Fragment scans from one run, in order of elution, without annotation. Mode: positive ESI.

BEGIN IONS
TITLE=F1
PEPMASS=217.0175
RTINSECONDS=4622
71.929 41
95.066 59
115.100 115
129.013 45
147.048 72
157.079 999
157.995 91
173.133 403
174.130 99
175.195 99
176.028 66
181.223 46
198.186 83
199.141 327
END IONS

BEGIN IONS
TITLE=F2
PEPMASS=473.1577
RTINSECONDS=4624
103.075 92
104.992 61
116.968 94
181.083 40
195.036 988
209.077 36
237.083 523
267.120 37
296.939 39
305.093 32
315.004 36
361.158 328
399.200 46
417.219 999
END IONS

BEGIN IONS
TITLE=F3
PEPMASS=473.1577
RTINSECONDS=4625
194.981 116
207.138 27
237.062 999
343.223 29
391.148 27
412.325 28
413.229 94
415.290 103
417.244 637
429.440 38
437.326 45
454.423 131
455.402 244
456.365 63
END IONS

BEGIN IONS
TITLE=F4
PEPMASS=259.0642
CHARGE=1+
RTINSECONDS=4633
157.035 258
177.160 285
182.125 119
198.172 200
200.123 160
201.180 156
213.226 117
214.204 117
215.192 153
216.169 174
217.095 739
230.274 136
241.235 999
242.207 426
END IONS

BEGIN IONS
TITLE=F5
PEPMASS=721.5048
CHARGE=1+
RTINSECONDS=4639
183.984 999
550.644 168
597.706 258
636.516 247
637.233 176
660.767 156
661.506 847
662.466 233
663.335 343
677.586 175
685.725 193
702.709 537
703.609 889
704.588 545
END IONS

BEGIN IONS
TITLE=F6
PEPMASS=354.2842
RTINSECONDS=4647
102.998 999
175.061 576
294.287 51
295.212 35
296.186 33
318.354 32
336.293 238
337.353 198
END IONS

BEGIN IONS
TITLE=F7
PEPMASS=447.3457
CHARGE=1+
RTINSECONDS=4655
83.099 26
85.042 280
99.049 253
141.056 857
148.989 130
166.941 28
289.080 999
307.183 445
387.162 26
429.390 62
END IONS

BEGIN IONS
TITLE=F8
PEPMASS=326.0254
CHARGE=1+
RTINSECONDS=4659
98.984 178
141.996 73
153.070 191
215.026 64
223.995 355
224.979 999
229.101 63
233.036 282
249.974 147
251.047 126
266.005 144
266.987 781
267.011 158
267.994 64
END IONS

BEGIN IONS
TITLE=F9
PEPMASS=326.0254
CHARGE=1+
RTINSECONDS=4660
133.078 108
137.047 80
183.136 171
197.176 170
245.199 112
251.090 439
266.117 129
267.090 999
268.132 105
269.254 98
285.271 117
308.298 226
309.240 505
310.349 189
END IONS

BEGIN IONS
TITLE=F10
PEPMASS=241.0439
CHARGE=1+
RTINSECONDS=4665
139.969 320
139.997 999
140.981 202
141.965 81
158.008 103
163.969 188
163.997 312
165.965 94
177.009 97
181.024 200
181.170 62
181.979 334
182.008 81
182.992 401
END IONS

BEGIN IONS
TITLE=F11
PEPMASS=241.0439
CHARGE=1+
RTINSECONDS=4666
180.075 45
180.985 999
181.926 399
183.029 57
195.125 33
199.042 76
205.242 56
222.159 79
223.115 304
224.079 29
END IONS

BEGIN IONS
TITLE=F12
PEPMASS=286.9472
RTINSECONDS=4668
104.915 999
137.053 67
155.078 64
176.955 70
205.047 139
226.139 106
227.162 228
228.067 64
229.000 248
244.112 97
251.142 102
268.226 251
269.169 435
270.191 90
END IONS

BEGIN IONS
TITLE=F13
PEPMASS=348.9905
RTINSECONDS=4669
149.053 90
195.163 112
221.174 97
251.274 88
267.040 141
288.353 93
289.143 338
291.109 216
305.263 204
308.043 83
313.048 104
330.269 148
331.228 999
332.145 129
END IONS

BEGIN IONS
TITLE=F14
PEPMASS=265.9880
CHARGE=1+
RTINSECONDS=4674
81.064 57
95.106 66
135.056 96
137.022 52
149.162 62
177.154 86
191.164 80
206.204 88
207.144 88
219.123 91
224.206 77
247.243 999
248.239 301
249.210 129
END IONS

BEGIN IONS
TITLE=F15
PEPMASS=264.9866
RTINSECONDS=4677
95.085 30
97.101 28
109.101 25
121.101 22
135.117 21
207.003 47
221.993 78
222.977 999
223.978 199
241.988 29
247.242 54
264.987 421
END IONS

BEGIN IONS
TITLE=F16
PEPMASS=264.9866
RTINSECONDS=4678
95.047 56
109.079 45
135.061 72
137.165 75
149.141 63
151.102 56
163.135 45
180.987 65
195.215 45
205.091 115
207.153 94
229.217 48
246.217 115
247.226 999
END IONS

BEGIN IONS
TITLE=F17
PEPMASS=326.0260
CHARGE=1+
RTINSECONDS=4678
222.994 36
223.978 85
224.979 337
248.973 22
265.005 35
266.006 403
266.990 999
END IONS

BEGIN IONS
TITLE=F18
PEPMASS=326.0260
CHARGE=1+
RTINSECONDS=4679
181.002 143
193.157 121
209.126 104
251.164 181
263.230 115
265.219 275
266.078 999
267.107 361
268.220 170
284.141 176
290.276 194
307.244 741
308.189 817
309.211 303
END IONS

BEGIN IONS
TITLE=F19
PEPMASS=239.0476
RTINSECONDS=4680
116.968 352
117.971 159
134.979 32
138.001 461
138.984 34
156.011 50
162.001 230
179.027 730
180.011 42
180.995 324
182.154 47
195.036 448
196.040 999
197.040 277
END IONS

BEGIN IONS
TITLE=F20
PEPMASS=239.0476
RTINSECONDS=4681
124.038 21
132.946 27
177.990 45
178.956 999
179.938 23
181.012 49
182.069 51
194.990 484
195.960 958
196.964 254
220.178 41
221.135 204
222.183 42
END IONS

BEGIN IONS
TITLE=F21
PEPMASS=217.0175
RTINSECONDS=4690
114.136 117
129.147 100
155.112 203
156.114 97
157.041 999
158.013 213
159.044 59
161.073 73
173.058 543
175.115 63
175.983 109
189.146 82
198.172 137
199.150 465
END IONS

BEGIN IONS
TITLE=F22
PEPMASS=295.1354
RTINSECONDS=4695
122.982 70
148.959 54
178.968 216
207.139 75
221.147 70
235.102 215
237.051 297
249.085 101
250.140 49
253.189 97
259.212 97
276.212 142
277.219 999
278.224 118
END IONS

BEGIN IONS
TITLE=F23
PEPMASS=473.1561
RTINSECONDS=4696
103.076 97
104.992 166
107.966 36
109.101 35
116.968 45
195.036 828
237.083 464
296.942 44
305.095 38
320.968 35
325.161 47
361.158 378
391.877 50
417.220 999
END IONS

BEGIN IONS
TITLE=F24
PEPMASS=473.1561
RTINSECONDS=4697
195.023 121
237.038 999
287.017 36
291.073 73
325.196 57
361.257 42
388.160 56
399.210 56
413.150 131
415.335 98
417.279 802
454.407 121
455.411 307
456.412 103
END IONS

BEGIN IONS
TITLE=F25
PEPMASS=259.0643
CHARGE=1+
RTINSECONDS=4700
138.161 136
156.970 414
177.068 116
185.235 197
197.146 99
198.927 363
200.901 308
213.140 268
215.228 175
217.111 999
223.043 122
240.105 604
241.147 879
242.141 400
END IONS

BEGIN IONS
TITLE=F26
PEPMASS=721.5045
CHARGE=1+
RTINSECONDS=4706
183.986 771
184.984 176
537.774 142
539.572 145
580.693 148
597.465 268
636.436 276
661.375 999
662.522 294
663.397 602
690.287 149
702.752 292
703.680 833
704.794 428
END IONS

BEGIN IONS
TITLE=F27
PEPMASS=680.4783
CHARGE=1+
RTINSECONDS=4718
534.461 76
574.288 122
595.363 177
608.553 89
620.493 349
621.313 85
622.361 257
623.182 291
624.371 354
636.509 68
637.729 80
661.970 514
662.668 999
663.511 603
END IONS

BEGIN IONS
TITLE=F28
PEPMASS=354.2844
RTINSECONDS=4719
103.057 999
175.025 528
269.941 28
294.121 34
295.049 40
296.131 26
318.353 22
336.246 183
337.203 270
END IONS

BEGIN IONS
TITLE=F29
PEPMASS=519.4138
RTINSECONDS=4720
255.231 67
407.382 59
434.248 66
437.187 83
443.519 101
445.371 90
457.528 93
459.418 412
460.474 92
461.335 287
473.691 56
477.546 82
501.442 999
502.491 237
END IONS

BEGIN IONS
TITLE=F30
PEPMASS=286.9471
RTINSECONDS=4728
104.916 999
177.060 70
187.095 50
205.012 81
212.165 39
213.218 73
223.107 45
227.132 165
228.077 41
228.994 97
244.197 106
268.237 252
269.173 438
270.177 80
END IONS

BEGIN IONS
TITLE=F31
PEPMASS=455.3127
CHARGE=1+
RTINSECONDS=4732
315.110 189
325.287 173
329.239 185
370.279 116
373.055 268
381.316 131
395.161 623
396.145 111
397.243 273
413.297 107
419.448 106
436.452 209
437.381 999
438.374 245
END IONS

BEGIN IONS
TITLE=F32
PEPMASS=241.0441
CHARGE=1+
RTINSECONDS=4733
180.141 61
181.005 999
181.941 398
182.952 60
197.072 21
199.067 74
222.127 84
223.151 255
224.133 27
END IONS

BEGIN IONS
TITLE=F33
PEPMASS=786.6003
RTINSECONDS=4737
183.996 999
392.371 78
522.469 56
645.772 85
701.433 91
702.199 61
725.896 72
726.709 212
727.535 127
728.485 184
729.276 171
767.834 116
768.728 410
769.641 157
END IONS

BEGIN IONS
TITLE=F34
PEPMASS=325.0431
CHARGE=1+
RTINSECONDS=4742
98.984 163
141.996 42
153.070 40
174.993 36
183.022 61
197.079 36
223.995 240
224.979 555
233.036 88
249.974 114
266.006 182
266.987 999
267.011 192
267.993 61
END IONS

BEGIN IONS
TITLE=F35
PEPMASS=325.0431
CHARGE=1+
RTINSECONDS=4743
133.103 120
177.107 101
183.109 112
197.078 205
239.214 113
251.085 522
252.998 163
266.179 140
267.069 999
269.140 168
285.264 102
308.347 185
309.282 563
310.327 147
END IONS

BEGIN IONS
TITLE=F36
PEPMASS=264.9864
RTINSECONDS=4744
95.085 24
97.101 25
109.101 27
135.117 23
149.133 22
181.024 26
207.003 53
221.993 71
222.977 999
223.978 211
224.979 22
241.988 27
247.242 77
264.987 790
END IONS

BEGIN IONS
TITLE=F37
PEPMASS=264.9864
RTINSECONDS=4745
109.092 56
111.110 48
135.064 74
149.077 68
151.168 61
163.100 58
177.059 87
181.035 103
191.144 79
205.046 111
207.057 77
223.139 79
246.145 213
247.221 999
END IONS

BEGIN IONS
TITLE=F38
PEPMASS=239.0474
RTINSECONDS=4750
116.968 400
117.971 168
134.979 34
138.001 436
138.985 26
156.011 46
162.001 228
179.027 705
180.011 46
180.995 314
182.154 50
195.036 497
196.040 999
197.040 297
END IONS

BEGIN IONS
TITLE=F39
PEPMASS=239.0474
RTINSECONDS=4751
124.147 26
178.142 45
179.016 903
181.061 48
182.211 61
193.123 21
194.989 547
195.982 999
196.990 241
203.186 20
220.144 52
221.175 245
222.219 37
END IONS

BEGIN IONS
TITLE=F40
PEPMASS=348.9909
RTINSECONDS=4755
195.160 79
219.256 90
267.071 142
275.296 81
288.273 103
289.211 415
291.208 210
292.230 90
293.289 74
305.173 146
306.352 84
307.321 205
331.305 999
332.399 126
END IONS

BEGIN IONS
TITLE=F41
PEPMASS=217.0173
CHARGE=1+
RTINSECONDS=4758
59.023 257
115.005 110
120.996 53
155.115 260
156.121 119
157.003 999
157.930 91
161.114 65
172.985 324
173.881 69
175.055 85
176.045 61
198.194 109
199.082 268
END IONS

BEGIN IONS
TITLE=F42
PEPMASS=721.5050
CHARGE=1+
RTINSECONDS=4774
184.020 593
597.691 209
633.492 116
636.461 212
637.201 149
639.712 264
661.406 742
662.549 158
663.425 472
664.440 158
685.034 137
702.807 238
703.725 999
704.645 458
END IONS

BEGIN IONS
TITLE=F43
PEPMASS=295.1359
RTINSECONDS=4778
123.034 86
137.000 84
167.145 48
179.003 149
193.179 46
221.226 56
235.162 271
237.115 323
249.221 115
253.166 60
259.207 69
276.250 95
277.210 999
278.198 144
END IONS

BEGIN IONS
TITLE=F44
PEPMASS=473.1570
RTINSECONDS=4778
103.075 110
104.992 219
109.101 44
116.968 211
123.042 52
181.084 50
195.036 999
237.083 197
296.942 75
305.096 158
319.109 88
320.968 84
361.157 743
417.219 701
END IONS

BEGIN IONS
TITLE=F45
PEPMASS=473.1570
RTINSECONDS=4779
195.052 100
237.022 999
287.101 35
341.324 36
388.177 31
399.347 30
412.351 33
413.241 72
415.231 73
417.243 695
436.831 29
454.369 75
455.400 294
456.385 54
END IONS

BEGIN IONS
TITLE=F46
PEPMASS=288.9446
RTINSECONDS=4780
104.992 999
106.086 373
144.939 25
172.972 220
174.914 144
227.201 199
228.204 25
229.033 49
END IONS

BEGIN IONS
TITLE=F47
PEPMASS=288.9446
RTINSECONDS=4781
88.097 139
104.931 631
106.008 999
107.072 78
173.079 68
227.180 271
228.254 183
229.078 304
230.126 85
231.052 165
247.074 73
270.203 214
271.151 312
272.151 106
END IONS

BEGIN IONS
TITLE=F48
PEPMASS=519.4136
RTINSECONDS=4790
371.157 61
435.005 104
437.255 89
445.416 118
458.708 74
459.430 447
460.300 86
461.262 289
473.455 67
475.420 85
477.265 72
483.442 85
501.455 999
502.588 136
END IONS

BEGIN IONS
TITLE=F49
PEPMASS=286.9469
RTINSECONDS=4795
104.980 999
177.170 47
205.013 168
213.207 39
221.078 41
225.221 42
226.141 51
227.090 191
229.057 135
244.109 45
245.144 71
268.311 135
269.195 278
270.177 134
END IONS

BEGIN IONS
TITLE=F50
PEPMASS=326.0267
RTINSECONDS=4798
222.994 29
223.978 50
224.979 195
265.005 40
266.006 456
266.990 999
END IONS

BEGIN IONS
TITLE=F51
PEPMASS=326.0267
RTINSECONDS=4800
180.977 181
237.236 88
251.237 199
253.230 113
263.269 119
265.212 226
266.061 880
267.143 542
268.158 176
284.309 100
290.325 187
307.257 999
308.301 940
309.276 357
END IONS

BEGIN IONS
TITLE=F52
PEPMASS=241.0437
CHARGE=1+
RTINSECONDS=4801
180.069 43
180.941 999
181.906 431
182.922 24
196.989 21
198.090 30
198.960 78
205.189 70
222.140 65
223.102 275
END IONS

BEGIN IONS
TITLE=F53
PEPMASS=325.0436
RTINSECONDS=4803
181.027 82
193.136 81
236.025 86
264.114 129
265.031 586
266.010 165
267.098 278
279.162 95
282.123 98
283.206 130
289.231 233
306.297 283
307.235 999
308.278 72
END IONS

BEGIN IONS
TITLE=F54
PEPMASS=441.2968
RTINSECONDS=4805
185.045 148
259.142 197
309.240 125
315.298 238
353.228 158
359.111 252
367.337 152
381.194 691
383.301 213
399.401 137
405.292 146
422.512 128
423.369 999
424.340 127
END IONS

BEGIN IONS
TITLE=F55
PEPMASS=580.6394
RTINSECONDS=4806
268.329 63
296.325 147
324.347 119
325.359 55
495.120 71
498.163 46
520.265 94
521.251 157
522.438 155
523.362 102
535.834 51
544.524 50
562.610 999
563.589 736
END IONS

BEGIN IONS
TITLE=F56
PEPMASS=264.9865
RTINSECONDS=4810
95.086 27
97.101 26
109.101 24
207.003 43
221.993 63
222.977 999
223.978 230
224.980 24
241.988 34
247.242 63
247.972 26
264.987 772
END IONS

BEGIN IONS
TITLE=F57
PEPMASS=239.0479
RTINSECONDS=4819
116.968 374
117.971 175
134.978 25
138.001 300
138.985 23
156.012 23
162.001 136
179.027 477
180.011 29
180.995 210
182.154 56
195.036 453
196.040 999
197.041 274
END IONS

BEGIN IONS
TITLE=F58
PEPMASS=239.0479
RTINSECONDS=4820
133.085 26
178.105 32
179.020 650
181.086 41
182.178 49
193.139 22
194.997 506
196.030 999
197.018 231
220.256 29
221.166 171
222.125 34
END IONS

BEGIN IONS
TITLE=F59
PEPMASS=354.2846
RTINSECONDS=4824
103.021 999
175.059 458
280.238 24
287.003 20
295.209 26
296.247 35
312.265 32
336.384 294
337.340 234
END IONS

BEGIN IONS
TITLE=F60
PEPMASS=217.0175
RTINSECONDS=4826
59.077 150
63.027 24
114.138 80
115.010 47
155.077 361
157.029 999
157.970 110
161.212 35
173.058 288
175.041 80
176.084 30
180.957 26
198.238 64
199.157 334
END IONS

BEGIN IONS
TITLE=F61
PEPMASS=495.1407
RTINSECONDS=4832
259.065 999
383.141 149
439.203 531
END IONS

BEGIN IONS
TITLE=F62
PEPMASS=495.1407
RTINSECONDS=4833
259.046 999
383.279 53
413.168 86
435.306 114
436.359 31
437.347 59
439.257 828
459.506 35
476.480 133
477.475 238
478.509 38
END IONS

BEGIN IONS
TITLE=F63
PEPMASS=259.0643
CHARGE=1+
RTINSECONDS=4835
109.120 56
113.044 81
156.970 226
163.058 58
185.106 118
199.125 412
215.215 176
216.075 84
217.100 911
223.200 76
230.257 93
240.301 136
241.244 999
242.204 337
END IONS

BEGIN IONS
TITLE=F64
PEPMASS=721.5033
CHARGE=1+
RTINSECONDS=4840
184.037 480
597.607 142
636.825 240
639.268 127
647.363 97
660.965 279
661.589 606
662.926 204
663.734 160
664.490 105
685.626 200
702.757 326
703.651 999
704.573 216
END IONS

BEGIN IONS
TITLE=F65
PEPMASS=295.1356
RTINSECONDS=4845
123.074 108
137.081 50
178.992 200
197.133 45
207.090 111
221.174 54
235.154 249
237.071 292
249.297 87
253.220 100
259.280 104
276.201 63
277.222 999
278.267 83
END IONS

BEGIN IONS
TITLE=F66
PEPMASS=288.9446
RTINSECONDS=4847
104.992 999
106.086 427
116.909 32
144.940 31
172.972 199
174.915 193
227.201 220
228.204 33
229.033 45
END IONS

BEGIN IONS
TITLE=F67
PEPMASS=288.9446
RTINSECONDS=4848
88.038 207
104.907 483
106.046 999
160.959 74
227.187 250
228.184 83
229.090 124
230.164 59
230.991 130
245.171 64
246.187 71
247.123 66
270.206 121
271.188 430
END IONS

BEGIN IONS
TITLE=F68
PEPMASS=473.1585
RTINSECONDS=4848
100.111 32
103.075 118
104.992 236
116.968 54
195.036 758
237.083 433
253.142 48
292.871 32
296.940 49
305.096 40
320.967 45
361.159 280
399.199 65
417.220 999
END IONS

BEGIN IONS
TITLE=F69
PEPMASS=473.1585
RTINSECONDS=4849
195.049 86
237.033 999
287.181 37
291.079 43
391.272 49
399.342 42
413.415 114
414.383 44
415.257 104
417.274 823
437.362 42
454.506 76
455.414 260
456.456 56
END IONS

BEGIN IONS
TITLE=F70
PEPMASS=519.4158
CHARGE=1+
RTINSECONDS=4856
337.206 58
431.511 67
433.981 80
435.026 107
437.217 65
445.459 92
459.314 169
460.343 76
461.279 190
462.415 64
477.389 62
483.549 88
501.462 999
502.429 240
END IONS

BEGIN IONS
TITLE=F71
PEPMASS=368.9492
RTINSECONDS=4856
104.992 999
106.086 77
181.084 25
209.078 24
237.109 45
265.898 30
283.908 114
286.947 31
295.152 42
301.919 25
308.892 36
311.126 25
326.905 26
327.078 119
END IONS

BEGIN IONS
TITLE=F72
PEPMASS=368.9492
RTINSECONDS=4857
183.041 45
186.949 50
237.175 68
243.183 54
286.965 999
295.219 78
307.327 64
309.199 268
310.216 76
311.147 130
327.188 89
333.278 69
350.263 224
351.237 366
END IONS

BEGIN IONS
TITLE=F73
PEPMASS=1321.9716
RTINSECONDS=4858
401.254 209
691.585 182
914.105 194
995.855 190
1078.322 200
1121.906 395
1179.185 218
1241.176 313
1262.151 495
1263.249 420
1287.363 185
1303.418 285
1304.431 999
1305.398 225
END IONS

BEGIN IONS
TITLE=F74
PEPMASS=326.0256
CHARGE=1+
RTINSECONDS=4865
98.984 209
141.996 54
153.070 93
183.022 45
215.026 42
223.995 303
224.979 860
233.037 172
249.974 127
251.048 78
266.006 182
266.987 999
267.012 158
267.993 57
END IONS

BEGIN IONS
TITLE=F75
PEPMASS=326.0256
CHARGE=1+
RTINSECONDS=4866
133.032 117
175.041 99
197.166 103
239.114 89
245.175 171
251.012 413
253.290 129
266.998 999
268.247 144
269.105 84
285.254 180
308.359 186
309.321 407
310.323 135
END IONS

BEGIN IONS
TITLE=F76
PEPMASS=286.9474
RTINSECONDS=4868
104.923 999
109.082 34
123.029 52
205.054 113
227.112 111
228.929 137
242.217 38
243.195 61
244.167 67
245.098 125
251.198 69
268.291 131
269.149 308
270.129 109
END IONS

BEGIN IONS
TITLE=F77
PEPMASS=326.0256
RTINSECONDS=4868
222.993 24
223.978 47
224.979 174
265.005 30
266.006 440
266.990 999
END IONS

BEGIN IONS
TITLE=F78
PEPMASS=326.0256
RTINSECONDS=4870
181.156 231
182.050 141
193.167 126
237.241 134
266.055 999
267.066 367
268.203 182
279.313 118
283.203 105
290.320 107
298.275 133
307.258 932
308.235 759
309.260 459
END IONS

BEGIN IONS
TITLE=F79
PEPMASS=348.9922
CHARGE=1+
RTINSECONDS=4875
167.122 84
205.210 82
267.020 170
288.284 123
289.173 262
290.163 101
291.106 98
304.204 114
306.350 78
307.196 99
313.301 85
330.317 103
331.346 999
332.406 121
END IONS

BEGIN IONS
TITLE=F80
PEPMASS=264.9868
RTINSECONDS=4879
97.101 21
109.101 24
207.003 36
221.993 60
222.977 999
223.978 247
224.978 21
241.988 23
247.242 68
247.972 23
264.987 771
END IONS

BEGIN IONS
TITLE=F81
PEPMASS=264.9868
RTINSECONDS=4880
81.016 51
95.107 63
108.989 53
137.023 63
149.141 70
151.091 56
165.174 52
177.046 61
181.121 48
205.041 101
207.057 49
229.208 53
246.260 152
247.171 999
END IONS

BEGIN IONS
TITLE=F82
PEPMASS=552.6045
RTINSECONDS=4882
296.351 534
297.343 114
313.343 61
352.424 91
467.379 86
470.443 201
492.300 157
493.447 122
494.441 50
495.401 88
496.387 410
497.433 51
534.669 999
535.592 893
END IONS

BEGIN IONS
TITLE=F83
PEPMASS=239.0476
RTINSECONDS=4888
116.968 372
117.971 183
134.978 28
138.001 302
156.011 25
162.001 161
179.027 453
180.011 31
180.995 197
182.154 60
195.036 445
196.040 999
197.041 310
END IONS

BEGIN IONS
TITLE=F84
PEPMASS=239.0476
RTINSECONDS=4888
124.136 22
133.105 20
178.166 51
179.022 584
181.096 34
182.084 41
193.143 24
195.010 504
196.020 999
197.006 214
220.136 27
221.189 204
222.199 46
END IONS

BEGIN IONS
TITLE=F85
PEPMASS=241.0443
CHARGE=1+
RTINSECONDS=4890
139.969 424
139.997 999
140.982 160
141.966 67
158.008 101
163.969 305
163.998 365
177.009 136
180.995 140
181.024 279
181.170 92
181.979 590
182.009 75
182.992 448
END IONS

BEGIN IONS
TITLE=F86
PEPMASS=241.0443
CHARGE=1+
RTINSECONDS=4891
97.041 27
125.115 36
139.139 32
180.044 71
180.996 999
181.969 523
183.010 44
195.064 80
197.204 31
198.063 40
199.116 75
213.165 27
222.208 104
223.237 378
END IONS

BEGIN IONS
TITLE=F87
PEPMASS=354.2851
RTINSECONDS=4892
103.012 999
175.041 581
294.302 37
296.276 27
318.247 27
336.297 144
337.329 209
END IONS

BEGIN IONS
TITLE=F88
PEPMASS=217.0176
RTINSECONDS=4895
59.047 122
111.067 41
115.020 99
155.030 302
156.139 39
157.083 999
157.979 90
159.032 158
173.057 293
174.081 56
175.128 131
176.006 71
198.149 47
199.053 329
END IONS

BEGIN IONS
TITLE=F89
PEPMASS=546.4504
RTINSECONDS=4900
390.345 37
403.420 62
447.488 320
461.208 115
462.298 45
465.175 43
486.106 169
487.314 117
488.468 130
489.297 49
502.558 40
527.685 121
528.527 393
529.498 999
END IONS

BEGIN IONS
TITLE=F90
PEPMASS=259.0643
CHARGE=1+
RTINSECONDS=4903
121.080 48
129.065 54
139.144 52
157.014 221
158.949 60
176.960 82
199.157 143
201.101 62
213.216 53
217.078 999
231.219 106
240.174 106
241.180 674
242.097 168
END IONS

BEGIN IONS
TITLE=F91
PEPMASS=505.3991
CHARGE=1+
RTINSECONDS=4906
311.360 66
417.436 93
420.194 65
423.079 145
431.433 80
444.848 75
445.484 225
446.324 90
447.343 170
462.873 80
469.510 117
487.417 999
488.435 254
496.830 305
END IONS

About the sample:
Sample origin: Homo sapiens
Acquired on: LTQ Orbitrap Velos
Time: 12 hours
Treatment: MERS-CoV delta16 mutant infection
Material: Calu-3 2B4 cells
Method: lipidomics, positive mode
Dataset: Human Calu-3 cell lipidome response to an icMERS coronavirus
